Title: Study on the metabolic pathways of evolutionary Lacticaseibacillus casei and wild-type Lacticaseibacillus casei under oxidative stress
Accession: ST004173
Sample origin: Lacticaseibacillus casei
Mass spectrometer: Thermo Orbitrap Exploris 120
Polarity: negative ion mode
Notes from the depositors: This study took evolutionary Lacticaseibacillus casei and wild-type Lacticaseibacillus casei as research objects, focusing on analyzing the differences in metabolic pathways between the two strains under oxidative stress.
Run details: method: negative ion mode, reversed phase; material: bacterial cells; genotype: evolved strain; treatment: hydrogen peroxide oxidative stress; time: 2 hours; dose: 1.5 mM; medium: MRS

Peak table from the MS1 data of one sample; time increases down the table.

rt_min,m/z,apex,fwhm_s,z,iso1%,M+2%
0.60,272.898,6.8e5,1,-,-,-
0.60,558.783,5.9e5,1,-,-,-
0.60,347.216,5.1e5,2,-,-,-
0.60,368.877,2.8e6,1,-,-,-
0.60,390.859,2.4e6,1,-,-,-
0.60,361.051,2.3e6,1,-,-,-
0.60,352.903,2.3e6,1,-,-,-
0.60,178.072,2.1e6,2,-,-,-
0.60,222.000,1.8e6,1,-,-,-
0.60,458.847,1.6e6,1,-,-,-
0.60,374.885,1.6e6,1,-,-,-
0.60,306.898,1.6e6,1,-,-,-
0.60,474.821,1.4e6,1,-,-,-
0.60,309.038,1.4e6,1,-,-,-
0.60,322.872,1.3e6,1,-,-,-
0.60,187.997,1.2e6,1,-,-,-
0.60,258.070,9.1e5,1,-,-,-
0.61,74.025,2.7e6,1,-,-,-
0.61,291.982,1.9e6,1,-,-,-
0.61,404.875,1.7e6,1,-,-,-
0.61,266.906,1.4e6,1,-,-,-
0.61,200.018,1.3e6,1,-,-,-
0.61,472.820,3.6e6,1,-,-,-
0.61,489.017,3.5e6,1,-,-,-
0.61,202.083,3.2e6,1,-,-,-
0.61,205.083,3.1e6,1,-,-,-
0.61,293.099,2.4e6,2,-,-,-
0.61,668.775,2.3e6,1,-,-,-
0.61,592.779,2.1e6,1,-,-,-
0.61,253.131,2.0e6,1,-,-,-
0.61,161.057,1.9e6,1,-,-,-
0.61,162.041,1.7e6,2,-,-,-
0.61,188.068,1.6e6,1,-,-,-
0.61,236.078,1.4e6,1,-,-,-
0.61,452.838,5.3e5,1,-,-,-
0.62,548.815,3.4e6,1,-,-,-
0.62,219.062,3.2e6,1,-,-,-
0.62,363.981,3.1e6,1,-,-,-
0.62,369.058,3.0e6,1,-,-,-
0.62,229.023,3.0e6,2,-,-,-
0.62,386.130,2.9e6,2,-,-,-
0.62,124.007,2.5e6,1,-,-,-
0.62,586.994,2.3e6,1,-,-,-
0.62,102.056,2.2e6,2,-,-,-
0.62,246.073,2.1e6,2,-,-,-
0.62,176.057,1.7e6,4,-,-,-
0.62,175.072,1.6e6,2,-,-,-
0.62,264.109,1.5e6,2,-,-,-
0.62,646.792,1.4e6,1,-,-,-
0.62,275.125,1.2e6,1,-,-,-
0.62,711.220,1.2e6,2,-,-,-
0.62,115.004,1.1e6,1,-,-,-
0.62,160.062,8.0e5,1,-,-,-
0.62,391.076,3.6e6,2,-,-,-
0.62,128.035,2.6e6,2,-,-,-
0.62,312.025,2.5e6,2,-,-,-
0.62,287.029,2.3e6,2,-,-,-
0.62,648.003,2.3e6,2,-,-,-
0.62,292.072,2.2e6,2,-,-,-
0.62,565.012,2.1e6,2,-,-,-
0.62,656.039,1.7e6,2,-,-,-
0.62,164.039,1.6e6,3,-,-,-
0.62,182.013,1.5e6,3,-,-,-
0.62,242.080,1.5e6,3,-,-,-
0.62,290.028,1.4e6,3,-,-,-
0.62,300.049,9.8e5,4,-,-,-
0.62,168.991,9.5e5,4,-,-,-
0.63,171.006,2.6e6,3,-,-,-
0.63,634.055,2.5e6,2,-,-,-
0.63,272.065,2.0e6,2,-,-,-
0.63,378.098,1.6e6,2,-,-,-
0.63,184.986,1.4e6,5,-,-,-
0.63,392.060,1.4e6,2,-,-,-
0.63,273.049,1.1e6,3,-,-,-
0.63,862.172,1.1e6,3,-,-,-
0.63,344.050,1.1e6,2,-,-,-
0.63,326.989,9.5e5,3,-,-,-
0.63,258.038,1.9e6,2,-,-,-
0.63,322.055,1.6e6,2,-,-,-
0.63,181.060,1.6e6,5,-,-,-
0.63,446.047,1.3e6,2,-,-,-
0.63,357.104,1.2e6,3,-,-,-
0.63,488.162,1.1e6,3,-,-,-
0.63,239.034,9.9e5,3,-,-,-
0.63,221.984,9.4e5,1,-,-,-
0.63,286.024,8.0e5,4,-,-,-
0.63,672.013,7.1e5,1,-,-,-
0.64,233.078,3.4e6,3,-,-,-
0.64,453.101,3.1e6,2,-,-,-
0.64,229.012,2.8e6,4,-,-,-
0.64,292.044,2.4e6,3,-,-,-
0.64,333.059,2.4e6,3,-,-,-
0.64,797.092,1.8e6,3,-,-,-
0.64,307.045,1.7e6,4,-,-,-
0.64,327.094,1.7e6,3,-,-,-
0.64,355.064,1.6e6,4,-,-,-
0.64,701.192,1.6e6,4,-,-,-
0.64,627.938,1.4e6,3,-,-,-
0.64,171.041,9.2e5,1,-,-,-
0.64,239.077,7.9e5,4,-,-,-
0.64,178.036,7.5e5,2,-,-,-
0.64,424.069,3.0e6,2,-,-,-
0.64,410.002,2.8e6,2,-,-,-
0.64,345.104,2.7e6,3,-,-,-
0.64,605.956,2.1e6,2,-,-,-
0.64,551.078,1.1e6,2,-,-,-
0.64,549.167,9.9e5,5,-,-,-
0.64,476.057,9.0e5,1,-,-,-
0.64,803.174,8.4e5,2,-,-,-
0.64,186.041,8.4e5,3,-,-,-
0.64,190.072,7.5e5,3,-,-,-
0.65,304.044,2.8e6,3,-,-,-
0.65,387.071,2.7e6,2,-,-,-
0.65,152.996,1.9e6,4,-,-,-
0.65,331.088,1.8e6,3,-,-,-
0.65,673.160,1.8e6,2,-,-,-
0.65,486.124,1.6e6,2,-,-,-
0.65,722.149,1.4e6,2,-,-,-
0.65,388.147,1.3e6,3,-,-,-
0.65,429.103,1.2e6,2,-,-,-
0.65,137.987,9.7e5,3,-,-,-
0.65,356.999,3.4e6,3,-,-,-
0.65,420.021,3.4e6,2,-,-,-
0.65,285.019,2.0e6,2,-,-,-
0.65,488.877,2.0e6,4,-,-,-
0.65,391.005,1.9e6,2,-,-,-
0.65,925.244,1.7e6,2,-,-,-
0.65,375.115,1.7e6,4,-,-,-
0.65,294.928,1.7e6,3,-,-,-
0.65,85.029,1.2e6,9,-,-,-
0.65,504.052,1.1e6,3,-,-,-
0.65,752.119,1.1e6,2,-,-,-
0.65,256.013,8.1e5,4,-,-,-
0.65,230.044,7.9e5,3,-,-,-
0.65,301.044,2.8e6,3,-,-,-
0.65,142.975,1.8e6,5,-,-,-
0.65,365.120,1.6e6,6,-,-,-
0.65,432.103,1.5e6,1,-,-,-
0.65,463.097,1.4e6,1,-,-,-
0.65,413.075,1.4e6,2,-,-,-
0.65,159.030,1.2e6,6,-,-,-
0.65,274.850,1.0e6,2,-,-,-
0.65,275.044,9.3e5,3,-,-,-
0.65,541.789,8.8e5,2,-,-,-
0.65,437.070,6.9e5,3,-,-,-
0.65,414.886,6.3e5,2,-,-,-
0.66,300.040,3.5e6,3,-,-,-
0.66,94.981,3.0e6,3,-,-,-
0.66,291.012,2.9e6,2,-,-,-
0.66,539.139,2.9e6,4,1,40,-
0.66,217.083,2.6e6,2,-,-,-
0.66,526.834,2.5e6,2,-,-,-
0.66,484.098,2.4e6,2,-,-,-
0.66,781.201,2.4e6,1,-,-,-
0.66,507.157,2.1e6,2,-,-,-
0.66,185.022,2.0e6,3,-,-,-
0.66,328.035,1.9e6,3,-,-,-
0.66,388.076,1.8e6,3,-,-,-
0.66,242.044,1.8e6,3,-,-,-
0.66,297.040,1.7e6,6,-,-,-
0.66,733.016,1.7e6,2,-,-,-
0.66,301.014,1.5e6,2,-,-,-
0.66,506.046,1.5e6,1,-,-,-
0.66,268.983,1.4e6,4,-,-,-
0.66,575.018,1.4e6,2,-,-,-
0.66,473.093,1.4e6,3,-,-,-
0.66,358.066,1.1e6,4,-,-,-
0.66,443.812,1.0e6,2,-,-,-
0.66,182.997,8.9e5,3,-,-,-
0.66,186.965,8.8e5,2,-,-,-
0.66,276.021,8.1e5,1,-,-,-
0.66,175.025,7.1e5,4,-,-,-
0.66,80.975,6.8e5,3,-,-,-
0.66,145.062,5.6e5,5,-,-,-
0.66,559.045,3.5e6,2,-,-,-
0.66,381.085,3.1e6,2,-,-,-
0.66,754.999,2.7e6,2,-,-,-
0.66,360.097,2.4e6,2,-,-,-
0.66,154.975,2.2e6,4,-,-,-
0.66,405.092,2.1e6,2,-,-,-
0.66,197.022,1.7e6,3,-,-,-
0.66,548.815,1.7e6,2,-,-,-
0.66,499.988,1.4e6,2,-,-,-
0.66,346.045,1.3e6,5,-,-,-
0.66,359.050,1.1e6,3,-,-,-
0.66,192.052,1.0e6,2,-,-,-
0.66,770.971,9.9e5,2,-,-,-
0.66,247.058,9.9e5,4,-,-,-
0.66,125.024,7.0e5,3,-,-,-
0.66,322.083,6.2e5,2,-,-,-
0.67,118.999,3.6e6,3,-,-,-
0.67,226.003,3.4e6,3,-,-,-
0.67,338.078,3.2e6,2,-,-,-
0.67,213.017,3.0e6,4,-,-,-
0.67,159.965,2.8e6,1,-,-,-
0.67,270.029,2.7e6,2,-,-,-
0.67,247.094,2.5e6,2,-,-,-
0.67,290.099,2.2e6,3,-,-,-
0.67,608.836,2.1e6,2,-,-,-
0.67,672.995,2.0e6,1,-,-,-
0.67,341.109,2.0e6,3,-,-,-
0.67,315.094,1.6e6,3,-,-,-
0.67,122.976,1.5e6,2,-,-,-
0.67,283.024,1.1e6,1,-,-,-
0.67,266.034,9.9e5,2,-,-,-
0.67,624.809,9.8e5,1,-,-,-
0.67,296.895,9.7e5,2,-,-,-
0.67,639.767,8.9e5,1,-,-,-
0.67,140.986,8.7e5,2,-,-,-
0.67,155.002,8.0e5,2,-,-,-
0.67,345.070,7.9e5,2,-,-,-
0.67,225.056,5.4e5,3,-,-,-
0.67,323.079,2.5e6,3,-,-,-
0.67,532.841,2.5e6,2,-,-,-
0.67,434.865,2.2e6,2,-,-,-
0.67,353.053,2.1e6,1,-,-,-
0.67,351.073,1.9e6,3,-,-,-
0.67,261.073,1.8e6,3,-,-,-
0.67,630.819,1.7e6,1,-,-,-
0.67,247.040,1.7e6,2,-,-,-
0.67,99.009,1.5e6,10,-,-,-
0.67,440.062,1.4e6,2,-,-,-
0.67,342.086,1.2e6,2,-,-,-
0.67,395.064,1.2e6,2,-,-,-
0.67,259.808,1.1e6,1,-,-,-
0.67,231.028,1.1e6,5,-,-,-
0.67,646.791,1.0e6,2,-,-,-
0.67,404.105,1.0e6,2,-,-,-
0.67,261.002,1.0e6,3,-,-,-
0.67,352.862,9.7e5,1,-,-,-
0.67,267.072,9.1e5,3,-,-,-
0.67,336.062,9.0e5,2,-,-,-
0.67,308.067,8.5e5,2,-,-,-
0.67,444.820,8.3e5,1,-,-,-
0.67,96.976,7.5e5,1,-,-,-
0.67,196.976,7.3e5,2,-,-,-
0.67,344.086,6.6e5,3,-,-,-
0.67,256.059,6.2e5,2,-,-,-
0.67,728.795,5.5e5,1,-,-,-
0.67,379.068,5.3e5,1,-,-,-
0.68,195.811,3.6e6,1,-,-,-
0.68,197.808,3.2e6,2,-,-,-
0.68,275.089,2.0e6,2,-,-,-
0.68,224.024,1.3e6,2,-,-,-
0.68,450.839,1.3e6,3,-,-,-
0.68,257.811,1.2e6,2,-,-,-
0.68,497.045,1.1e6,2,-,-,-
0.68,511.085,9.4e5,1,-,-,-
0.68,265.013,8.8e5,3,-,-,-
0.68,365.051,8.1e5,2,-,-,-
0.68,334.992,7.6e5,1,-,-,-
0.68,243.018,6.9e5,5,-,-,-
0.68,354.107,2.7e6,1,-,-,-
0.68,154.928,2.7e6,2,-,-,-
0.68,413.110,2.6e6,2,-,-,-
0.68,314.896,2.5e6,2,-,-,-
0.68,199.805,1.7e6,1,-,-,-
0.68,321.064,1.2e6,2,-,-,-
0.68,156.925,1.1e6,3,-,-,-
0.68,470.059,1.0e6,1,-,-,-
0.68,279.053,9.6e5,2,-,-,-
0.68,92.928,9.1e5,2,-,-,-
0.68,284.999,7.7e5,2,-,-,-
0.68,179.046,7.2e5,4,-,-,-
0.68,315.010,7.0e5,2,-,-,-
0.68,236.078,7.0e5,3,-,-,-
0.68,317.111,6.7e5,4,-,-,-
0.69,181.018,3.5e6,1,-,-,-
0.69,202.996,3.2e6,1,-,-,-
0.69,247.022,2.6e6,1,-,-,-
0.69,315.131,2.4e6,2,-,-,-
0.69,367.105,2.3e6,3,-,-,-
0.69,285.083,2.3e6,2,-,-,-
0.69,174.077,2.2e6,2,-,-,-
0.69,256.130,2.1e6,2,-,-,-
0.69,265.094,2.0e6,2,-,-,-
0.69,363.072,1.8e6,2,-,-,-
0.69,306.050,1.4e6,2,-,-,-
0.69,232.893,1.4e6,2,-,-,-
0.69,264.073,1.2e6,3,-,-,-
0.69,293.069,1.1e6,2,-,-,-
0.69,201.099,1.1e6,1,-,-,-
0.69,215.104,1.0e6,2,-,-,-
0.69,151.025,8.9e5,2,-,-,-
0.69,415.125,8.5e5,1,-,-,-
0.69,330.869,8.3e5,2,-,-,-
0.69,276.120,7.8e5,3,-,-,-
0.69,262.057,7.2e5,3,-,-,-
0.69,329.110,7.1e5,3,-,-,-
0.69,94.925,7.0e5,2,-,-,-
0.69,312.060,6.2e5,1,-,-,-
0.69,336.878,6.1e5,1,-,-,-
0.69,191.056,5.8e5,4,-,-,-
0.69,239.034,5.8e5,2,-,-,-
0.69,141.019,5.8e5,6,-,-,-
0.69,760.079,5.8e5,1,-,-,-
0.69,405.127,4.9e5,1,-,-,-
0.69,299.076,4.1e5,1,-,-,-
0.69,444.034,3.4e6,1,-,-,-
0.69,252.073,2.2e6,2,-,-,-
0.69,350.050,1.8e6,1,-,-,-
0.69,189.004,1.7e6,11,-,-,-
0.69,372.071,1.6e6,1,-,-,-
0.69,471.115,1.5e6,1,-,-,-
0.69,314.076,1.5e6,1,-,-,-
0.69,318.094,1.2e6,3,-,-,-
0.69,371.099,1.1e6,1,-,-,-
0.69,272.054,8.8e5,2,-,-,-
0.69,159.041,8.5e5,2,-,-,-
0.69,402.093,8.0e5,2,-,-,-
0.69,170.902,6.9e5,2,-,-,-
0.69,188.020,6.6e5,1,-,-,-
0.69,214.084,6.5e5,1,-,-,-
0.69,326.040,5.7e5,1,-,-,-
0.69,359.120,5.7e5,3,-,-,-
0.69,325.045,5.6e5,2,-,-,-
0.69,310.078,4.8e5,3,-,-,-
0.69,250.058,4.5e5,2,-,-,-
0.70,242.052,2.2e6,6,-,-,-
0.70,373.137,1.9e6,2,-,-,-
0.70,201.052,1.8e6,2,-,-,-
0.70,304.115,1.5e6,3,-,-,-
0.70,273.121,1.5e6,3,-,-,-
0.70,209.067,1.4e6,5,-,-,-
0.70,316.115,9.2e5,2,-,-,-
0.70,459.113,8.5e5,1,-,-,-
0.70,334.126,8.4e5,4,-,-,-
0.70,230.115,8.4e5,2,-,-,-
0.70,267.146,8.0e5,2,-,-,-
0.70,337.126,7.5e5,3,-,-,-
0.70,299.029,7.0e5,1,-,-,-
0.70,526.120,7.0e5,2,-,-,-
0.70,336.050,5.0e5,3,-,-,-
0.70,189.052,4.6e5,5,-,-,-
0.70,487.179,4.4e5,3,-,-,-
0.70,358.056,4.4e5,3,-,-,-
0.70,317.147,1.7e6,3,-,-,-
0.70,246.110,1.5e6,3,-,-,-
0.70,332.110,1.4e6,2,-,-,-
0.70,228.063,1.2e6,2,-,-,-
0.70,618.146,5.8e5,2,-,-,-
0.70,397.114,5.8e5,3,-,-,-
0.70,469.135,5.7e5,2,-,-,-
0.70,373.100,5.0e5,2,-,-,-
0.70,588.226,4.8e5,1,-,-,-
0.70,258.110,4.6e5,2,-,-,-
0.70,74.025,4.2e5,7,-,-,-
0.71,418.158,3.3e6,2,1,23,-
0.71,460.169,2.8e6,2,1,18,-
0.71,361.137,2.7e6,2,-,-,-
0.71,389.132,2.3e6,2,1,22,-
0.71,314.101,2.2e6,2,-,-,-
0.71,243.099,2.2e6,2,-,-,-
0.71,444.174,2.1e6,2,1,21,-
0.71,331.126,1.9e6,2,-,-,-
0.71,288.120,1.8e6,2,-,-,-
0.71,280.104,1.7e6,2,-,-,-
0.71,558.217,1.6e6,2,-,-,-
0.71,430.158,1.5e6,2,-,-,-
0.71,307.115,1.4e6,2,-,-,-
0.71,203.104,1.3e6,2,-,-,-
0.71,371.157,1.2e6,2,-,-,-
0.71,513.124,1.2e6,2,-,-,-
0.71,436.157,1.1e6,2,-,-,-
0.71,519.206,1.1e6,2,-,-,-
0.71,362.120,1.1e6,2,-,-,-
0.71,339.096,1.1e6,1,-,-,-
0.71,351.105,1.1e6,3,-,-,-
0.71,356.158,1.0e6,2,-,-,-
0.71,332.146,9.4e5,2,-,-,-
0.71,183.007,9.4e5,2,-,-,-
0.71,542.258,8.9e5,2,-,-,-
0.71,381.115,8.8e5,2,-,-,-
0.71,378.152,8.2e5,1,-,-,-
0.71,448.169,8.1e5,1,-,-,-
0.71,374.168,8.1e5,1,-,-,-
0.71,316.098,8.0e5,2,-,-,-
0.71,558.145,7.8e5,2,-,-,-
0.71,185.093,7.7e5,2,-,-,-
0.71,491.163,7.4e5,2,-,-,-
0.71,439.124,7.2e5,1,-,-,-
0.71,446.153,7.0e5,3,-,-,-
0.71,393.152,6.9e5,1,-,-,-
0.71,531.205,6.7e5,2,-,-,-
0.71,269.018,6.6e5,2,-,-,-
0.71,370.173,6.5e5,2,-,-,-
0.71,403.147,6.1e5,1,-,-,-
0.71,391.148,5.7e5,1,-,-,-
0.71,226.083,5.7e5,2,-,-,-
0.71,530.222,5.6e5,1,-,-,-
0.71,348.141,5.4e5,1,-,-,-
0.71,266.088,5.4e5,4,-,-,-
0.71,542.148,5.3e5,2,-,-,-
0.71,343.090,5.2e5,3,-,-,-
0.71,490.179,5.0e5,2,-,-,-
0.71,533.185,5.0e5,2,-,-,-
0.71,487.107,4.9e5,1,-,-,-
0.71,267.065,4.9e5,1,-,-,-
0.71,379.135,4.8e5,1,-,-,-
0.71,88.040,4.7e5,7,-,-,-
